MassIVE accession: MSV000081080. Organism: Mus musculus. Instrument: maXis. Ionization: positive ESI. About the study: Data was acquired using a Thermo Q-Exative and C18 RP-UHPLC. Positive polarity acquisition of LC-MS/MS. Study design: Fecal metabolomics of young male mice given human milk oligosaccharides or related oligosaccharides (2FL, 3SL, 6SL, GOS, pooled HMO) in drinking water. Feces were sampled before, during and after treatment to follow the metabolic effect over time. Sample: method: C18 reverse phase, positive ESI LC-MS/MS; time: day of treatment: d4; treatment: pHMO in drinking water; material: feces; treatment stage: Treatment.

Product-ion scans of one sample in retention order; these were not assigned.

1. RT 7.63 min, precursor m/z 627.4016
> 15 %: 591.3912 / 591.8839 / 624.3821 / 627.4000
≤ 15 %: 123.1168 / 165.1272 / 199.0936 / 200.9351 / 214.9191 / 253.1928 / 268.1773 / 275.0706 / 287.9478 / 294.1405 / 295.8990 / 301.1421 / 317.2360 / 339.2462 / 343.2292 / 353.2055 / 434.9129 / 445.9350 / 573.3546 / 592.7079 / 598.3873 / 602.7296 / 624.0198 / 625.3757

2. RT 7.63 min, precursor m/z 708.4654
> 15 %: 708.4625
≤ 15 %: 108.0837 / 124.0805 / 133.0845 / 175.1166 / 175.1351 / 331.1981 / 343.2268 / 349.1820 / 359.2302 / 359.6608 / 364.3205 / 430.8843 / 445.0706 / 447.2971 / 476.9851 / 480.3776 / 519.3627 / 525.3282 / 638.3764 / 639.3873 / 674.1799 / 698.4306 / 704.4184 / 704.9227 / 705.9406 / 706.0867 / 706.7841

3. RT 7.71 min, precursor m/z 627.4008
> 15 %: 627.4005
≤ 15 %: 87.0430 / 103.0432 / 115.0784 / 117.0885 / 142.9341 / 293.2185 / 301.1430 / 302.1557 / 303.1463 / 323.1968 / 324.1998 / 335.1882 / 348.2886 / 411.1719 / 416.0112 / 419.2198 / 467.3098 / 474.8735 / 525.3606 / 540.8375 / 591.3870 / 598.3999 / 598.9052 / 599.9050 / 600.4044 / 610.1664 / 624.3807

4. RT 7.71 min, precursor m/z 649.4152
> 15 %: 649.4142
≤ 15 %: 68.9494 / 117.0977 / 129.9751 / 217.1985 / 293.2141 / 321.2376 / 323.2000 / 335.2548 / 340.1661 / 343.2419 / 346.2327 / 347.1730 / 348.2844 / 350.8262 / 367.2180 / 521.2904 / 535.2579 / 591.7156 / 592.3935 / 613.4000 / 614.4146 / 619.5915 / 620.4135 / 620.9094 / 621.9125 / 633.4341 / 637.3741

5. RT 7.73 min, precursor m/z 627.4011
> 15 %: 627.4003
≤ 15 %: 99.0768 / 108.0859 / 115.0739 / 117.0918 / 233.1728 / 240.9142 / 278.8954 / 301.1410 / 303.1415 / 303.2416 / 317.2362 / 322.2876 / 325.2027 / 333.2173 / 335.1324 / 335.1906 / 347.1977 / 361.1796 / 368.8654 / 371.2364 / 415.9381 / 418.0694 / 554.4025 / 568.0172 / 591.4313 / 598.3984 / 598.8961

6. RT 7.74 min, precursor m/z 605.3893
> 15 %: 605.3871
≤ 15 %: 87.0448 / 103.0343 / 108.0842 / 117.0886 / 131.0721 / 139.1097 / 151.0778 / 165.0925 / 204.1634 / 223.9148 / 257.1752 / 270.9338 / 313.1422 / 317.1650 / 335.2575 / 351.1948 / 363.2440 / 375.1969 / 375.2306 / 433.2461 / 505.3405 / 543.3599 / 549.3199 / 570.3696 / 576.3898 / 576.9002 / 582.4048

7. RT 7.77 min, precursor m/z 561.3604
> 15 %: 371.2481 / 525.3483 / 525.4838 / 525.8458 / 561.3625
≤ 15 %: 90.9740 / 98.0620 / 119.0353 / 124.0873 / 159.0333 / 187.1197 / 231.1445 / 240.9207 / 247.1686 / 261.1597 / 283.0976 / 288.9395 / 363.1078 / 365.1790 / 380.2458 / 438.7900 / 476.8772 / 503.3075 / 503.3379 / 515.3047 / 517.1685 / 525.9368 / 558.3584

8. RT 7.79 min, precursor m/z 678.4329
> 15 %: 642.4212 / 642.9185 / 643.4279 / 676.4073 / 678.4296
≤ 15 %: 115.0737 / 120.1027 / 131.0733 / 163.0927 / 188.1083 / 222.9108 / 228.9044 / 239.1772 / 331.2119 / 344.1781 / 369.1293 / 369.2021 / 373.1883 / 388.8417 / 450.2913 / 482.2364 / 495.7936 / 539.3088 / 568.9752 / 613.8899 / 620.9041 / 633.3947 / 649.9214

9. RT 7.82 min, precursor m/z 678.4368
> 15 %: 131.0736 / 642.4174 / 642.9317 / 678.4318
≤ 15 %: 103.0396 / 158.9655 / 169.0254 / 217.0727 / 274.1122 / 293.0711 / 296.1178 / 313.1141 / 331.1846 / 335.2307 / 336.1738 / 337.1053 / 360.8345 / 365.1522 / 365.2092 / 403.2331 / 437.2712 / 520.2242 / 520.9908 / 640.0579 / 643.9417 / 647.4246 / 675.9003 / 676.2725

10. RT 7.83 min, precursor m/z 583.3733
> 15 %: 583.3734
≤ 15 %: 117.0525 / 117.0912 / 140.0703 / 169.1571 / 169.8948 / 178.1338 / 245.1224 / 252.9304 / 301.1446 / 331.1732 / 361.9530 / 389.2157 / 390.1668 / 390.2221 / 416.1610 / 424.2909 / 447.2963 / 454.1194 / 532.2998 / 541.3134 / 545.3865 / 546.4735 / 547.8825 / 554.3736 / 554.8662 / 580.3491 / 580.6704

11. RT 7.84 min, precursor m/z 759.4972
> 15 %: 759.4965
≤ 15 %: 99.0805 / 117.0902 / 166.0892 / 174.0502 / 175.1325 / 233.1750 / 266.0071 / 292.2106 / 313.1990 / 314.6954 / 329.8075 / 349.2192 / 407.1946 / 431.2476 / 480.8572 / 511.2446 / 561.3232 / 664.4241 / 670.4573 / 671.9727 / 694.4609 / 723.9741 / 753.5938 / 756.5021 / 756.9329 / 757.2562 / 757.4605

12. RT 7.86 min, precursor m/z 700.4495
> 15 %: 700.4471
≤ 15 %: 101.0950 / 117.0925 / 147.0705 / 149.1463 / 158.9655 / 175.1588 / 193.0641 / 227.1420 / 235.1114 / 245.1440 / 302.8841 / 327.2271 / 372.8390 / 373.2368 / 374.2335 / 390.2496 / 449.2284 / 540.2640 / 640.4074 / 664.4418 / 664.9372 / 667.3890 / 671.4572 / 671.9519 / 672.4465 / 679.4190 / 692.3566

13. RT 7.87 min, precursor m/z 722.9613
> 15 %: 722.9623
≤ 15 %: 87.0411 / 99.0902 / 108.0808 / 115.0789 / 117.0881 / 133.0856 / 157.0987 / 175.1325 / 180.0840 / 186.1256 / 195.1249 / 315.1857 / 319.1367 / 322.9230 / 327.2672 / 328.2268 / 339.1035 / 349.1771 / 373.2259 / 417.1795 / 435.2240 / 547.3615 / 600.8961 / 626.7122 / 693.4510 / 693.9623 / 719.5999

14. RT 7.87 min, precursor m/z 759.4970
> 15 %: 759.4999
≤ 15 %: 87.0448 / 108.0817 / 115.0735 / 116.0695 / 136.0597 / 157.1012 / 158.9605 / 177.1191 / 203.1562 / 230.0515 / 240.9217 / 271.1578 / 292.0577 / 293.0710 / 350.8706 / 354.8799 / 393.2062 / 404.1316 / 405.0033 / 422.1438 / 438.0320 / 479.8159 / 505.0381 / 625.3991 / 698.8422 / 722.9581 / 752.9375

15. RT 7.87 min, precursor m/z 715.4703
> 15 %: 715.4718
≤ 15 %: 89.0857 / 101.0630 / 117.0896 / 138.9198 / 175.1325 / 177.1429 / 183.1192 / 186.1500 / 200.0232 / 217.1222 / 249.1977 / 268.0146 / 272.0752 / 277.1484 / 293.2242 / 321.2642 / 327.2234 / 337.1989 / 378.1705 / 479.1411 / 571.7660 / 607.8015 / 629.1931 / 642.4465 / 678.1345 / 711.9122 / 712.9385

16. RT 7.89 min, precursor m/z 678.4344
> 15 %: 678.4326
≤ 15 %: 87.0429 / 103.0350 / 108.0816 / 112.0462 / 117.0932 / 186.1010 / 191.0283 / 207.0421 / 219.1450 / 233.1674 / 313.1964 / 351.2518 / 353.8669 / 435.2444 / 463.2512 / 467.1415 / 521.2916 / 591.4065 / 600.7640 / 642.8945 / 642.9538 / 649.4253 / 649.9270 / 665.7050 / 667.6093 / 674.0231 / 676.9077

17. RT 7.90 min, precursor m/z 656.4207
> 15 %: 656.4200
≤ 15 %: 108.0879 / 134.8750 / 137.0748 / 157.1035 / 157.1248 / 175.1313 / 195.1469 / 224.1258 / 272.0848 / 301.1377 / 303.1443 / 303.2274 / 313.1981 / 331.2095 / 361.1803 / 367.2646 / 378.3324 / 419.2232 / 478.3100 / 506.0389 / 551.5969 / 597.0562 / 620.4183 / 622.4144 / 627.4165 / 627.9223 / 628.4357

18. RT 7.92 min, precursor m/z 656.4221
> 15 %: 656.4203
≤ 15 %: 99.0800 / 103.0388 / 108.0852 / 117.0917 / 119.0677 / 176.1309 / 181.1606 / 194.1097 / 209.1072 / 291.2292 / 303.1363 / 331.2007 / 340.2207 / 351.2523 / 371.2437 / 378.3386 / 407.2176 / 419.2196 / 478.2883 / 545.3509 / 560.8331 / 595.4066 / 627.4135 / 628.4041 / 650.5840 / 651.2836 / 654.4363

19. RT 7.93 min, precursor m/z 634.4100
> 15 %: 634.4080
≤ 15 %: 99.0782 / 103.0714 / 117.0920 / 123.0705 / 157.1222 / 219.0332 / 240.9261 / 245.1346 / 259.1073 / 301.1400 / 307.1518 / 322.8630 / 330.2479 / 353.2289 / 389.2329 / 431.1606 / 443.8215 / 447.3212 / 457.3243 / 491.2721 / 492.2868 / 597.9025 / 598.8943 / 605.3998 / 607.3660 / 619.0564 / 631.3737

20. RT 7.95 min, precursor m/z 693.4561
> 15 %: 693.4573
≤ 15 %: 104.1074 / 115.0714 / 117.0525 / 123.0375 / 146.9405 / 180.2068 / 189.1127 / 292.9860 / 327.1860 / 332.2200 / 339.2221 / 343.2167 / 357.2304 / 361.1780 / 376.8843 / 378.1744 / 419.2489 / 453.2569 / 466.8714 / 636.4263 / 656.9165 / 657.4122 / 679.4347 / 689.9072 / 690.4254 / 691.4545 / 691.9017

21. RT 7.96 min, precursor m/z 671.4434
> 15 %: 671.4431
≤ 15 %: 83.0846 / 97.0624 / 103.0371 / 108.0879 / 117.0915 / 143.0719 / 149.1269 / 207.9874 / 308.9350 / 317.1653 / 322.8838 / 327.2326 / 372.2597 / 441.3544 / 462.7950 / 490.2401 / 497.3080 / 519.2769 / 522.3029 / 567.7565 / 579.3205 / 610.0189 / 619.0371 / 620.4228 / 667.9132 / 668.8971 / 669.4127

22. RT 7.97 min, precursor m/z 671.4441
> 15 %: 634.4067 / 634.9101 / 671.4410
≤ 15 %: 87.0522 / 90.9947 / 99.0803 / 117.0912 / 177.1138 / 223.1391 / 233.1804 / 279.1410 / 291.2158 / 297.1383 / 305.2979 / 331.2098 / 337.6591 / 373.2243 / 402.2596 / 422.8099 / 432.8551 / 583.4187 / 608.7870 / 612.0532 / 615.7128 / 621.9389 / 634.9922 / 635.8937 / 669.7296

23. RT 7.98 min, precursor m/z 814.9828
> 15 %: 811.5229 / 811.9734 / 814.9802
≤ 15 %: 159.1510 / 161.0148 / 308.0765 / 313.1914 / 328.1634 / 358.1580 / 366.1171 / 410.8614 / 424.1625 / 447.2945 / 482.2050 / 537.2464 / 598.2804 / 611.4042 / 644.2568 / 728.5005 / 782.9951 / 787.7249 / 803.9811 / 804.4984 / 805.0195 / 811.0295 / 811.5694 / 812.0362 / 812.9752

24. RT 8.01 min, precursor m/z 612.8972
> 15 %: 612.8952
≤ 15 %: 108.0859 / 133.0849 / 206.9909 / 233.1759 / 281.1708 / 308.9036 / 319.2719 / 331.1701 / 338.1964 / 349.2083 / 361.2113 / 377.1703 / 405.2500 / 417.2136 / 425.2170 / 436.8514 / 447.2904 / 505.3051 / 535.3499 / 545.9906 / 552.0319 / 552.3495 / 552.6986 / 583.9006 / 584.8987 / 593.3933 / 607.3167

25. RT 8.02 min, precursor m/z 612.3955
> 15 %: 612.3944
≤ 15 %: 95.0497 / 100.0325 / 117.0569 / 126.0972 / 141.0202 / 157.1063 / 176.9817 / 197.0710 / 256.0416 / 261.0794 / 265.1877 / 279.2309 / 306.2088 / 329.2593 / 331.1594 / 346.1282 / 447.2438 / 447.2967 / 447.3322 / 499.1498 / 555.3815 / 568.3492 / 575.7521 / 583.3965 / 583.8956 / 584.4095 / 610.3876

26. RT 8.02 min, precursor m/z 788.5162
> 15 %: 788.5161
≤ 15 %: 108.0842 / 117.0905 / 123.0641 / 163.1079 / 175.1360 / 188.1027 / 221.1452 / 244.1680 / 284.8799 / 291.2025 / 332.8837 / 389.2402 / 470.8318 / 482.1968 / 540.7393 / 541.2773 / 592.3119 / 635.3821 / 699.4684 / 700.4832 / 700.9707 / 727.4611 / 759.4451 / 781.9854 / 785.4922 / 785.9636 / 786.4610

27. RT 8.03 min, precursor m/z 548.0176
> 15 %: 210.0378 / 389.2574 / 545.4041 / 546.3516 / 546.4026 / 548.0181
≤ 15 %: 90.9769 / 117.0936 / 175.1385 / 177.1166 / 224.9603 / 307.2324 / 325.2084 / 332.2130 / 337.2065 / 347.1349 / 348.8965 / 354.0695 / 360.8687 / 409.2072 / 437.2358 / 449.3129 / 491.3107 / 504.1589 / 512.4864 / 521.3269 / 528.6100 / 545.3082

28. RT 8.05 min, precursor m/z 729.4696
> 15 %: 729.4666
≤ 15 %: 87.0438 / 103.0385 / 108.0839 / 117.0904 / 157.1237 / 165.1309 / 165.1530 / 175.1312 / 313.1987 / 331.0726 / 334.0235 / 338.9354 / 350.7220 / 375.2038 / 391.1931 / 445.1425 / 447.2767 / 449.2375 / 462.1074 / 489.3210 / 505.2933 / 507.2752 / 663.6868 / 691.9702 / 700.4651 / 700.9609 / 701.4521

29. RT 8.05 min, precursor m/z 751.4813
> 15 %: 751.4804
≤ 15 %: 99.0824 / 108.0871 / 115.0182 / 117.0890 / 133.0838 / 157.1250 / 163.1155 / 180.0955 / 183.0629 / 186.1203 / 215.1409 / 301.1562 / 313.1964 / 321.1681 / 325.2122 / 325.2531 / 344.1744 / 391.2324 / 405.2718 / 576.2340 / 661.1951 / 697.4271 / 708.3396 / 715.9767 / 722.5167 / 722.9911 / 723.4614

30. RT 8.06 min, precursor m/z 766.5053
> 15 %: 766.5050
≤ 15 %: 99.0844 / 101.0711 / 108.0872 / 117.0908 / 157.0963 / 157.1180 / 175.1327 / 179.1011 / 186.1241 / 195.1120 / 233.1809 / 291.2116 / 325.2074 / 326.2224 / 389.2493 / 437.1902 / 439.3215 / 531.0580 / 698.4526 / 741.5010 / 755.4841 / 758.5085 / 763.0815 / 763.4885 / 763.5380 / 763.8561 / 763.9709

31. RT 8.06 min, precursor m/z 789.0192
> 15 %: 789.0204
≤ 15 %: 101.0971 / 104.0791 / 108.0446 / 157.1013 / 158.9656 / 175.1337 / 217.1260 / 255.1566 / 315.1366 / 325.2176 / 394.1594 / 407.2351 / 447.2925 / 458.0949 / 485.3651 / 625.8223 / 661.4339 / 700.4729 / 707.4510 / 722.9802 / 751.4725 / 751.9963 / 753.4700 / 781.9755 / 785.9561 / 786.0059 / 787.4933

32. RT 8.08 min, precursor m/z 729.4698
> 15 %: 729.4683
≤ 15 %: 52.0567 / 108.0876 / 115.0779 / 117.0905 / 157.1027 / 167.8334 / 175.1324 / 187.0952 / 191.0862 / 325.2101 / 337.2100 / 351.2490 / 363.1947 / 391.1974 / 447.2942 / 482.1486 / 679.4556 / 680.3785 / 681.3978 / 694.4794 / 696.9047 / 697.4517 / 700.4735 / 700.9641 / 710.9978 / 715.9360 / 716.8143

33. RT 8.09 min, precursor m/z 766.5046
> 15 %: 766.5076
≤ 15 %: 89.0619 / 117.0911 / 133.0872 / 137.1076 / 139.8587 / 175.1352 / 190.1119 / 319.1866 / 319.2470 / 325.2086 / 331.2127 / 349.1754 / 363.1682 / 393.1613 / 409.2282 / 432.0284 / 461.2785 / 481.3065 / 508.4887 / 639.3935 / 653.3688 / 729.4617 / 729.9727 / 730.4772 / 756.4811 / 762.9724 / 763.9613

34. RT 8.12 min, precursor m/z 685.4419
> 15 %: 685.4397
≤ 15 %: 86.9651 / 99.0823 / 103.0391 / 108.0838 / 117.0872 / 118.0936 / 157.1208 / 175.1367 / 176.1361 / 229.1207 / 303.1417 / 320.2138 / 325.2126 / 361.1779 / 389.2450 / 407.9934 / 499.3046 / 527.3489 / 535.2976 / 593.3643 / 625.7574 / 656.4413 / 656.9346 / 657.4271 / 662.6164 / 683.4059 / 683.4490

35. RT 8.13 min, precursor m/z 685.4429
> 15 %: 685.4426
≤ 15 %: 108.0867 / 117.0910 / 118.0980 / 126.0905 / 147.0589 / 181.1019 / 233.1694 / 255.1628 / 303.1357 / 323.1911 / 325.2117 / 331.2228 / 351.1761 / 361.1842 / 361.2097 / 371.2449 / 420.2320 / 589.3735 / 593.3679 / 625.3972 / 634.4150 / 656.4366 / 656.9447 / 657.4420 / 664.7264 / 678.3108 / 683.4363

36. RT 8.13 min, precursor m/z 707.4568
> 15 %: 707.4548
≤ 15 %: 117.0922 / 131.0712 / 151.0876 / 193.1058 / 317.6718 / 347.1661 / 390.8490 / 403.2385 / 405.2064 / 408.2541 / 431.2230 / 447.2914 / 465.2491 / 505.3242 / 521.3019 / 637.3715 / 678.4600 / 678.7216 / 678.9713 / 679.4674 / 695.4133 / 696.4191 / 704.1075 / 704.4398 / 704.8040 / 705.4516 / 705.5167

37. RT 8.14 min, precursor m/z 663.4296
> 15 %: 663.4286
≤ 15 %: 79.0646 / 102.8900 / 108.0838 / 117.0883 / 133.0840 / 151.0900 / 175.1299 / 294.9424 / 331.2171 / 337.2647 / 351.2531 / 365.1674 / 375.1972 / 424.7705 / 433.2414 / 447.2893 / 468.1566 / 492.2935 / 492.4302 / 607.3607 / 620.6804 / 627.4113 / 633.2238 / 634.4240 / 634.9319 / 635.4243 / 658.8759

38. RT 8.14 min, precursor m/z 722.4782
> 15 %: 722.4772
≤ 15 %: 108.0859 / 116.0695 / 131.0744 / 149.1391 / 157.1037 / 242.1467 / 254.1333 / 272.1540 / 325.1704 / 354.2339 / 371.2429 / 389.2411 / 407.2506 / 408.2688 / 561.3610 / 563.3771 / 684.6472 / 685.4404 / 685.9435 / 686.4525 / 691.4365 / 699.0999 / 718.9419 / 719.5023 / 719.7881 / 719.9468 / 720.1335

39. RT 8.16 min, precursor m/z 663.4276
> 15 %: 663.4284
≤ 15 %: 79.0662 / 99.0811 / 117.0880 / 127.1193 / 137.1051 / 274.1480 / 295.1504 / 325.2081 / 337.2680 / 338.2654 / 377.3008 / 389.2510 / 407.2545 / 447.2895 / 454.2770 / 494.1207 / 552.5685 / 571.0765 / 572.3266 / 612.4149 / 616.1957 / 634.4198 / 634.9365 / 646.8776 / 656.3212 / 658.5891 / 661.4567

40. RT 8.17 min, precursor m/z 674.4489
> 15 %: 84.8973 / 87.0429 / 108.0858 / 115.0735 / 117.0920 / 139.0744 / 175.1318 / 205.1136 / 287.7723 / 306.9218 / 314.2016 / 337.1986 / 361.1763 / 373.2380 / 393.2160 / 419.2276 / 438.0567 / 449.2615 / 477.2710 / 482.3636 / 535.3065 / 535.4182 / 569.3388 / 582.9572 / 593.3679 / 615.7438 / 668.4622 / 670.9007

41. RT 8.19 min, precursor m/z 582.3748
> 15 %: 301.1411 / 582.3749
≤ 15 %: 119.0937 / 153.0608 / 157.1134 / 178.9970 / 215.1041 / 226.1780 / 239.1855 / 240.9229 / 256.1620 / 261.0595 / 261.1495 / 262.9097 / 271.0789 / 313.1932 / 331.2099 / 346.2359 / 372.2384 / 411.2316 / 423.7336 / 447.3462 / 455.2688 / 462.2646 / 497.8260 / 527.2979 / 542.3237 / 579.6833

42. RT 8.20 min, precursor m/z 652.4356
> 15 %: 101.0969 / 103.0383 / 117.0900 / 147.0970 / 157.1134 / 174.9376 / 191.1244 / 255.1480 / 298.1874 / 299.1476 / 300.1473 / 331.2057 / 373.2263 / 375.2017 / 389.2505 / 433.2430 / 454.2876 / 487.0710 / 491.2816 / 535.3411 / 549.3118 / 608.3780 / 612.9133 / 649.0419 / 649.4146 / 649.8992 / 650.0799 / 650.7510

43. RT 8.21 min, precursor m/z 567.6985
> 15 %: 115.0798 / 142.9386 / 155.1758 / 158.9578 / 158.9903 / 163.1075 / 184.9772 / 194.1152 / 201.0589 / 204.0691 / 226.9517 / 279.2303 / 297.2466 / 337.2713 / 505.3324 / 527.3071 / 538.0201 / 553.3143 / 563.3790 / 564.6809 / 565.4543 / 565.6718 / 567.6960

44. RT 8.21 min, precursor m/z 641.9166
> 15 %: 641.9166
≤ 15 %: 109.0282 / 169.1362 / 188.9239 / 231.1170 / 259.9846 / 335.2556 / 342.2292 / 361.2242 / 373.2333 / 382.1157 / 389.2067 / 389.2585 / 419.2564 / 459.1753 / 477.3036 / 503.9882 / 518.8100 / 528.3438 / 574.3831 / 574.8784 / 576.8056 / 586.0377 / 605.4180 / 612.4069 / 612.9106 / 613.4098 / 613.9130

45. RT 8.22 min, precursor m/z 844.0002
> 15 %: 840.0584 / 840.5593 / 844.0026
≤ 15 %: 149.0951 / 175.1296 / 255.1639 / 389.2549 / 425.0359 / 436.1737 / 447.2938 / 484.2059 / 505.2743 / 562.8193 / 596.7215 / 598.2911 / 603.8911 / 656.3311 / 679.9213 / 690.4634 / 691.0068 / 757.5151 / 758.5189 / 774.0360 / 833.5138 / 839.5497 / 841.0575 / 841.4969 / 841.5610

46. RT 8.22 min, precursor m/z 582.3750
> 15 %: 117.0904 / 144.0772 / 145.1071 / 232.1243 / 233.1430 / 238.0802 / 239.0197 / 244.1675 / 251.0839 / 314.2136 / 317.1082 / 333.6814 / 364.3240 / 390.1078 / 410.1479 / 447.2894 / 479.2276 / 485.1557 / 489.3067 / 494.7880 / 517.0181 / 533.3362 / 539.3270 / 557.3544 / 579.3493 / 579.6674 / 582.3767

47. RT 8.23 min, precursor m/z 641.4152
> 15 %: 641.4145
≤ 15 %: 81.0711 / 110.0853 / 116.0823 / 117.0912 / 133.0883 / 239.1460 / 302.8885 / 327.2325 / 331.1752 / 340.8262 / 363.2135 / 365.2433 / 389.2528 / 390.2143 / 405.2434 / 429.2724 / 435.2903 / 438.2110 / 447.2575 / 477.3102 / 604.0335 / 612.4169 / 612.5106 / 612.9179 / 613.4225 / 613.9185 / 639.3965

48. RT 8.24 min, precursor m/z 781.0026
> 15 %: 781.0057
≤ 15 %: 99.0790 / 108.0865 / 117.0912 / 131.0789 / 133.0871 / 157.1186 / 175.1371 / 180.0920 / 186.1242 / 188.0998 / 238.1265 / 247.2840 / 288.1537 / 291.2191 / 302.8885 / 341.1786 / 354.0766 / 429.2889 / 435.2115 / 447.2458 / 483.7779 / 534.3336 / 728.9947 / 751.5009 / 751.9738 / 772.7543 / 779.0215

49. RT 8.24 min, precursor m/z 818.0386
> 15 %: 818.0398
≤ 15 %: 87.0429 / 99.0822 / 102.0688 / 108.0858 / 117.0896 / 146.1077 / 175.1296 / 225.1062 / 245.1659 / 291.2185 / 313.1927 / 315.0128 / 329.2337 / 344.1299 / 389.2544 / 400.2246 / 447.2952 / 643.2882 / 732.4124 / 741.4577 / 751.9847 / 777.5253 / 814.5092 / 814.9860 / 815.5012 / 815.9738 / 816.5096

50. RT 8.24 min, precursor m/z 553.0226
> 15 %: 99.0803 / 124.0805 / 166.0917 / 186.1229 / 204.0440 / 211.0952 / 218.0694 / 259.1682 / 264.1364 / 267.1537 / 275.1201 / 277.1252 / 282.1649 / 301.1389 / 327.1377 / 347.1420 / 380.1989 / 397.6913 / 437.2419 / 441.2625 / 470.2966 / 487.3152 / 509.2912 / 538.1544 / 545.3560 / 549.4611 / 551.3467 / 553.0178

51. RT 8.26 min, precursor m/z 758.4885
> 15 %: 758.4882
≤ 15 %: 108.0867 / 117.0931 / 121.0872 / 130.8514 / 175.1326 / 206.1424 / 207.1225 / 209.9963 / 313.1936 / 331.2080 / 333.1520 / 347.1755 / 383.1080 / 389.2571 / 401.0764 / 420.8095 / 605.7207 / 623.3683 / 633.6593 / 682.4285 / 717.4849 / 718.0494 / 722.9783 / 724.6861 / 725.4388 / 729.4849 / 756.4624
